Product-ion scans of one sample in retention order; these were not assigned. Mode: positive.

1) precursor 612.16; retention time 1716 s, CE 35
m/z;height
483.16;999
336.16;351
465.28;237
380.16;144
594.18;124
251.06;63

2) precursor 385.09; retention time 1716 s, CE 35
m/z;height
367.01;999
295.00;673
349.06;390
277.02;357
324.99;246
258.95;125
337.04;83
264.96;60
330.95;51

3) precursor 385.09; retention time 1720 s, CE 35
m/z;height
367.07;999
294.88;669
348.97;451
325.04;337
277.01;323
259.05;119
336.81;100
307.12;72
265.05;54

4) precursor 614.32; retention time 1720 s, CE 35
m/z;height
485.32;999
338.13;991
484.61;759
467.34;631
596.45;353
380.41;330
336.14;298
586.59;296
505.85;233
251.50;229
519.86;226
595.82;205
594.68;183
416.16;178
253.01;173
381.41;162
483.23;157
412.92;146

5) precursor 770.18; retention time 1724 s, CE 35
m/z;height
641.20;999
538.15;123
566.19;97
752.25;84
695.21;75
334.02;57

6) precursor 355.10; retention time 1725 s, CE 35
m/z;height
163.02;999
144.89;44
336.99;43

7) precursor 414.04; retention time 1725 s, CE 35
m/z;height
324.03;999
395.82;183
301.05;95
294.01;84

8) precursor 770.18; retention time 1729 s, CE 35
m/z;height
641.18;999
538.21;117
566.24;91
752.22;83
334.06;77
409.26;56

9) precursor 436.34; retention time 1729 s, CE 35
m/z;height
390.97;999
307.18;264
289.20;66
178.98;62
418.13;42
362.21;41

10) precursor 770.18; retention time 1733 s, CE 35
m/z;height
641.14;999
566.29;103
538.21;100
752.29;82
409.17;53
623.17;52
695.28;51
334.06;51
512.10;41

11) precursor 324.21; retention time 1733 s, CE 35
m/z;height
268.14;999

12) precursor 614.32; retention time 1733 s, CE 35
m/z;height
485.23;999
565.39;342
464.64;312
338.13;310
452.00;251
586.88;246
467.32;235
596.27;202
433.22;186
337.12;180
314.04;170
359.97;154
494.85;152
325.42;142
579.15;130
253.22;121
306.33;116
381.03;108

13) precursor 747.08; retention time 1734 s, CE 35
m/z;height
685.42;999
656.59;936
715.24;798
718.62;733
406.64;498
683.35;493
614.44;427
479.43;405
701.21;347
728.25;339
588.10;332
405.27;329
567.35;313
481.24;295
635.23;275
660.22;257
729.70;205
711.39;180

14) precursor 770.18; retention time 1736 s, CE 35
m/z;height
641.20;999
642.25;309
566.13;110
538.10;88
695.13;62
334.11;62
752.33;62
567.17;58
409.12;46
753.30;42
512.20;41

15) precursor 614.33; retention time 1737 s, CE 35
m/z;height
338.13;999
596.19;952
602.40;882
485.23;725
601.49;583
574.23;566
482.39;480
467.10;473
503.45;457
484.51;316
546.97;285
449.42;278
521.20;245
412.67;236
307.49;227
525.04;212
279.07;212
452.18;199

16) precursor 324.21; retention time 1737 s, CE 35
m/z;height
268.15;999

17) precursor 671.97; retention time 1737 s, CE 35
m/z;height
623.20;999
542.24;740
510.16;534
509.17;522
565.39;499
413.25;424
628.53;398
422.09;337
556.17;330
481.27;328
421.22;328
654.26;284
383.10;248
473.17;239
523.28;231
617.13;228
419.02;217
525.21;215

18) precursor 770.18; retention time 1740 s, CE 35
m/z;height
641.18;999
642.15;256
566.15;182
695.12;93
538.18;68
752.21;63
567.13;59
334.06;40

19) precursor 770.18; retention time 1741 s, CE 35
m/z;height
642.20;999
643.26;806
641.34;342
568.21;207
567.16;195
697.25;110
696.22;100
566.14;98
753.21;87
754.20;79
539.14;62
538.20;49
540.10;41
624.13;41

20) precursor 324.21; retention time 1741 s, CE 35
m/z;height
268.15;999

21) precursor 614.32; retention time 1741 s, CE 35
m/z;height
485.11;999
603.05;524
596.31;339
465.30;316
338.35;312
337.65;300
336.01;294
467.30;251
540.08;241
510.84;193
572.68;174
577.60;152
470.67;149
382.36;147
468.16;132
524.28;116
586.88;109
578.32;106

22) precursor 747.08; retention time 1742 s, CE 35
m/z;height
681.77;999
715.38;542
418.95;396
570.97;395
584.97;369
261.12;300
547.03;291
509.09;291
578.34;243
539.62;208
686.78;186
544.22;167
567.27;130
729.02;127
293.21;113
560.28;111
286.83;72
573.00;71

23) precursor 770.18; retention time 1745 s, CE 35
m/z;height
641.21;999
642.25;256
566.12;249
695.19;131
752.21;73
567.14;68
696.23;40

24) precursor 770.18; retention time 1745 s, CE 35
m/z;height
642.21;999
643.25;778
641.33;296
567.17;251
568.15;204
696.16;129
566.19;104
753.20;104
697.15;102
754.17;69

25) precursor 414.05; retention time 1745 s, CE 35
m/z;height
324.02;999
396.06;177
404.76;140
301.10;114
293.93;88
349.08;74
250.95;49
395.13;44

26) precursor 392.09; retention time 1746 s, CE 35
m/z;height
229.98;999
203.07;431
148.90;375
279.02;126
166.85;92
260.23;46

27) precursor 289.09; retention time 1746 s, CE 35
m/z;height
126.87;999
270.96;129

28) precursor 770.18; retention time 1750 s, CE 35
m/z;height
642.19;999
643.21;571
567.22;258
641.18;215
568.25;176
696.24;138
697.31;112
566.25;85
753.22;85
754.24;64

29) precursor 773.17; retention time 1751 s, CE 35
m/z;height
643.23;999
644.18;284
568.19;230
642.42;138
697.19;137
754.20;104
569.22;60
567.43;59
698.27;48
641.30;45

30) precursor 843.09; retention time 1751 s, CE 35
m/z;height
611.47;999
566.05;380
714.37;337
568.45;268
749.24;258
777.62;187
406.18;181
713.13;178
336.17;177
688.65;174
823.96;172
614.12;159
794.20;116
709.99;113
820.30;108
576.96;106
825.28;82
530.22;67

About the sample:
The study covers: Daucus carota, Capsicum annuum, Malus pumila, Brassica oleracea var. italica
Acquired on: LTQ-FT (Thermo Fisher Scientific)
This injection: organism: Malus pumila; tissue: fruit; isolate: KDRI2022_SE62_KP001
Project: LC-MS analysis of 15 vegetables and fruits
